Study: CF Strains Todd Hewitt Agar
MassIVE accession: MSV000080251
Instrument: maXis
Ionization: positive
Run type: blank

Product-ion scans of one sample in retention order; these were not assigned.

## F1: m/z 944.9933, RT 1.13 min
ProductMz;height
153.057;42
161.026;30
362.982;43
413.277;39
600.067;34
615.326;37
631.662;38
646.871;36
655.713;30
665.795;39
720.839;38
744.053;29
758.235;39
760.678;39
764.873;40
767.244;23
775.930;26
799.395;40
845.957;32
852.968;33
932.928;21
944.998;100

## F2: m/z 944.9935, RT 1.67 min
ProductMz;height
82.952;37
132.988;19
590.792;38
615.021;28
636.553;24
648.804;24
671.110;21
680.717;19
694.730;38
697.804;21
716.879;34
719.884;26
740.376;36
780.850;29
805.928;29
826.121;30
830.853;30
859.657;40
868.311;22
919.871;42
942.949;27
944.996;100

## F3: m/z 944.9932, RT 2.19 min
ProductMz;height
176.071;100
592.901;64
623.296;90
625.914;93
638.947;43
646.820;73
658.792;75
699.917;61
708.780;60
717.987;60
739.078;64
760.015;63
761.825;85
798.906;57
858.002;42
942.601;57
944.993;90

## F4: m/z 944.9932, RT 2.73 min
ProductMz;height
175.043;63
203.071;58
404.986;66
436.724;63
443.375;79
681.023;62
685.856;63
706.712;54
706.891;63
710.893;61
725.924;72
733.393;85
739.851;63
759.280;59
778.363;59
781.044;63
793.880;68
805.753;86
812.964;58
859.028;62
901.973;73
944.994;100

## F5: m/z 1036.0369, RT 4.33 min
ProductMz;height
115.037;44
119.017;13
130.998;12
175.035;10
300.117;10
338.821;10
526.499;20
527.016;14
661.554;10
776.893;9
790.904;10
832.911;10
837.070;12
870.896;11
884.725;10
887.980;11
913.767;11
920.914;10
943.993;100
944.091;21
944.992;36
945.104;12

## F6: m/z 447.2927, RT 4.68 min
ProductMz;height
84.959;14
93.945;9
103.021;16
163.088;12
210.942;12
218.997;12
226.997;13
251.020;13
267.934;17
280.026;10
300.968;11
314.185;13
315.080;11
318.995;11
325.009;11
344.879;9
354.170;11
370.760;12
370.952;12
390.252;11
445.282;9
447.291;100

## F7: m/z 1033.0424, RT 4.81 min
ProductMz;height
108.042;14
115.040;18
267.109;11
304.989;8
413.006;10
526.504;27
527.011;10
715.751;10
754.943;8
762.406;11
765.070;12
785.784;8
830.836;9
830.985;7
891.698;7
922.912;7
925.928;12
937.803;10
943.987;100
944.891;10
944.995;14
945.995;12

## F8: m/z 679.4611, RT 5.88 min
ProductMz;height
131.003;13
135.031;14
149.009;11
276.984;9
279.016;9
283.055;11
351.932;9
361.306;11
370.937;10
420.828;13
435.964;9
436.783;10
439.791;11
466.881;10
495.878;10
549.056;14
560.937;11
569.035;11
599.025;12
620.698;12
659.190;13
679.458;100

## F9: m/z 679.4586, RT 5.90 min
ProductMz;height
130.998;9
151.979;13
164.998;11
176.079;11
184.165;10
189.053;11
205.991;12
234.176;9
299.044;10
416.991;9
426.910;11
463.007;11
491.003;9
512.001;10
566.341;17
573.040;9
587.005;20
597.285;10
597.960;9
615.021;13
622.389;12
679.460;100

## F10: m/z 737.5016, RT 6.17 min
ProductMz;height
129.106;14
151.009;11
165.985;12
175.146;13
176.028;11
219.071;10
254.146;13
296.211;12
394.012;11
399.969;10
421.142;11
443.221;10
458.738;12
479.303;14
491.932;10
557.908;13
568.770;13
579.449;12
664.395;10
691.950;10
734.562;11
737.502;100

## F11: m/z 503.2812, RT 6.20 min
ProductMz;height
81.952;11
124.036;9
149.128;11
202.109;10
225.855;9
301.020;10
309.869;9
309.946;9
316.861;10
336.061;9
337.082;11
338.189;9
350.431;9
350.870;9
364.927;8
369.231;10
395.975;11
399.232;10
427.029;10
442.807;9
457.276;23
503.283;100

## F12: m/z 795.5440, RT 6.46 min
ProductMz;height
118.091;12
120.082;13
143.030;14
151.010;20
169.018;17
261.051;11
285.112;11
298.865;12
409.905;11
489.321;17
498.857;9
530.274;15
544.922;11
558.956;14
576.719;10
576.910;10
614.754;15
615.311;10
646.860;14
657.057;10
705.972;14
795.544;100

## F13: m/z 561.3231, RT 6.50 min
ProductMz;height
68.878;10
147.117;12
162.969;13
178.126;10
184.170;11
305.079;12
328.001;12
344.853;12
345.218;10
364.965;14
370.003;9
411.105;14
419.963;10
436.176;10
448.101;11
457.272;15
515.320;10
515.407;15
517.697;14
527.787;13
559.097;13
561.320;100

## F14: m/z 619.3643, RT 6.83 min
ProductMz;height
112.991;9
186.908;11
206.999;11
234.181;13
313.040;9
317.233;9
324.830;10
327.721;10
340.026;9
343.160;12
373.053;9
376.872;9
382.963;12
397.187;11
431.035;9
477.986;10
478.320;12
540.005;11
541.031;12
573.360;17
591.996;10
619.360;100

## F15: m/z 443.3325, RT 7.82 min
ProductMz;height
133.020;10
136.934;12
149.128;8
218.874;7
228.984;10
250.944;9
277.113;6
280.969;9
298.110;9
327.217;11
328.045;5
335.227;11
341.234;6
342.193;12
388.958;8
399.242;9
441.206;8
441.290;21
443.333;100

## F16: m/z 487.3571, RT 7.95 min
ProductMz;height
83.096;8
95.085;10
184.986;9
215.931;8
237.117;7
238.850;5
244.903;5
246.923;7
287.173;10
303.976;7
333.093;6
336.961;5
343.171;8
343.245;6
359.174;6
397.234;7
398.054;11
406.972;9
411.896;9
427.270;5
450.123;8
487.358;100

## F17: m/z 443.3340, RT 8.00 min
ProductMz;height
189.009;8
250.976;13
256.820;10
271.981;12
283.075;10
298.814;13
348.020;11
371.189;10
391.809;8
441.323;7
441.828;6
443.332;100

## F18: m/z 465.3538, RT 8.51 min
ProductMz;height
122.936;3
163.040;4
165.166;4
176.063;4
220.917;4
244.095;6
244.835;5
257.001;3
267.167;5
288.229;3
304.937;5
305.142;7
305.243;3
311.274;4
321.293;4
345.673;5
350.870;4
353.233;6
354.132;5
354.750;5
408.301;3
465.354;100

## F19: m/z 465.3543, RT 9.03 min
ProductMz;height
123.954;11
141.144;7
176.069;7
184.888;16
226.043;6
227.042;7
239.148;6
240.238;6
251.155;7
273.193;4
299.068;5
324.723;5
353.224;7
354.234;17
355.233;5
409.214;4
462.335;4
463.486;8
465.354;100

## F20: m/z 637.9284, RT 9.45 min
ProductMz;height
87.044;43
117.089;42
145.087;37
179.011;50
182.888;38
200.123;70
203.126;100
255.147;66
261.168;50
284.816;76
292.212;37
327.329;39
398.337;37
399.238;45
400.235;39
407.285;39
413.253;38
426.733;43
468.197;37
475.291;69
515.317;38
516.997;39

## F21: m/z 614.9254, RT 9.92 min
ProductMz;height
87.046;63
97.104;53
99.083;55
137.111;73
157.087;59
175.128;58
176.060;55
190.901;63
231.155;56
233.174;97
252.922;52
265.202;54
282.821;59
284.800;53
294.677;59
342.770;54
356.058;58
429.274;86
604.223;57
611.393;63
611.892;100
612.886;55

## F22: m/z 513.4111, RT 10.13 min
ProductMz;height
80.076;12
89.060;13
121.010;13
162.050;15
176.083;11
177.053;10
184.886;20
185.075;14
185.888;15
189.069;12
213.119;13
253.074;11
254.864;10
256.274;15
265.798;13
318.794;10
363.797;14
364.798;10
365.817;13
397.796;12
471.385;10
513.412;100

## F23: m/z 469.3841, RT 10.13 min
ProductMz;height
125.079;12
142.900;13
162.908;10
172.040;9
179.184;10
184.888;9
190.902;11
198.956;10
199.004;15
242.842;9
257.263;9
330.162;11
364.958;10
423.806;10
426.975;9
433.300;11
451.327;11
465.362;12
466.547;9
467.349;14
467.530;11
469.386;100

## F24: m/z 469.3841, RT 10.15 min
ProductMz;height
154.086;9
162.994;7
163.914;10
165.166;9
166.092;7
184.891;14
186.886;6
227.108;7
242.969;8
250.117;6
254.240;7
258.978;9
260.991;7
283.152;7
285.814;7
286.820;6
288.155;6
343.216;7
393.255;6
428.310;9
431.316;8
469.383;100

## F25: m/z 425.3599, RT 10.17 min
ProductMz;height
129.074;14
140.903;9
174.088;13
184.887;22
190.897;5
200.006;12
200.859;5
238.012;12
244.835;8
281.072;15
282.293;11
288.945;8
332.380;8
362.195;9
371.171;5
385.176;14
387.239;13
388.201;5
423.356;8
425.359;100

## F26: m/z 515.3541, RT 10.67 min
ProductMz;height
90.975;11
119.087;8
128.952;11
158.969;8
175.030;8
176.063;8
177.072;9
184.889;9
206.139;9
222.963;9
226.950;13
244.842;9
256.256;10
261.267;11
282.053;11
309.100;10
318.788;9
469.307;11
469.338;8
513.410;18
513.512;10
515.354;100

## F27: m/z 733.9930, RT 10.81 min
ProductMz;height
73.029;39
115.077;38
145.083;32
159.145;38
195.017;34
203.122;33
215.164;33
226.954;51
233.168;31
235.160;34
238.117;31
351.735;34
362.919;43
364.981;34
430.281;32
430.930;32
454.975;47
490.709;42
531.297;37
591.527;70
673.038;37
733.986;100

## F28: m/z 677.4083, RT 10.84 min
ProductMz;height
87.040;17
157.105;15
175.051;16
190.041;14
200.949;14
210.893;18
214.959;17
278.329;14
286.194;15
287.972;16
298.031;16
337.929;14
407.911;15
412.760;15
440.943;15
468.993;17
482.529;17
514.960;18
531.349;17
559.511;14
675.454;19
677.406;100

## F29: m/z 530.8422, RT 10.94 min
ProductMz;height
89.060;24
90.978;30
102.142;18
107.964;20
151.133;24
158.965;66
160.031;21
162.049;19
176.069;24
176.135;18
201.996;22
206.895;18
226.950;100
296.065;18
307.021;17
310.882;18
364.963;20
397.025;17
479.244;21
486.998;18
493.010;21
530.835;21

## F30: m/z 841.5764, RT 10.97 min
ProductMz;height
87.043;100
88.052;19
99.039;18
117.090;19
145.084;45
177.117;21
178.108;21
200.122;45
203.127;50
229.137;60
258.172;25
287.187;39
300.983;21
487.345;22
491.334;19
494.343;20
559.521;19
624.488;19
756.501;23
815.012;19
831.244;25
841.588;49
